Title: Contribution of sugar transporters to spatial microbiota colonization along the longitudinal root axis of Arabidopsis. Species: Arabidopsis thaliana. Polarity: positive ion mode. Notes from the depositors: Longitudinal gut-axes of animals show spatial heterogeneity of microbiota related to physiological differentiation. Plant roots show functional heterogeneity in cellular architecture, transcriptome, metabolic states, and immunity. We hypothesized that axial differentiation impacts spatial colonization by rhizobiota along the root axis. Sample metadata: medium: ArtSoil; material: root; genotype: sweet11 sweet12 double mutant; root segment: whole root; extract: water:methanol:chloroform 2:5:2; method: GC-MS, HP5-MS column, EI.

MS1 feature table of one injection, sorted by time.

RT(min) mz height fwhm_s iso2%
13.26 272.1 1.5e3 2 -
13.26 159.0 2.8e3 2 -
13.26 395.2 2.7e3 2 24
13.26 242.0 1.5e3 2 -
13.28 174.1 4.4e3 4 -
13.28 186.0 2.6e3 3 -
13.30 257.1 2.0e3 2 -
13.31 221.0 6.5e3 2 17
13.31 400.9 2.5e3 2 -
13.31 341.0 2.1e3 2 -
13.32 355.0 2.4e3 2 -
13.32 475.0 2.2e3 1 -
13.37 271.2 2.4e3 2 -
13.38 279.0 1.6e3 2 -
13.39 295.0 5.6e3 2 19
13.42 205.1 3.2e3 3 -
13.42 101.0 3.7e3 2 -
13.43 116.1 1.0e4 2 -
13.43 88.0 1.8e3 2 -
13.43 146.0 1.8e3 2 -
13.43 103.0 5.6e3 3 -
13.43 161.1 3.8e3 2 -
13.43 87.0 1.7e3 3 -
13.46 297.1 1.6e3 1 -
13.46 267.0 1.5e3 2 -
13.49 259.1 5.2e3 2 19
13.49 349.1 4.3e3 2 14
13.50 185.0 1.5e3 2 -
13.51 172.1 1.1e4 2 -
13.51 173.0 5.8e3 2 -
13.51 99.0 4.2e3 2 -
13.51 84.0 3.7e3 2 -
13.51 198.0 1.9e3 2 -
13.51 341.1 8.6e3 2 18
13.51 214.0 2.0e3 2 -
13.51 226.0 1.5e3 2 -
13.51 294.0 2.0e3 2 -
13.51 242.0 1.5e3 2 -
13.52 335.1 2.6e3 2 -
13.52 305.1 2.4e3 2 -
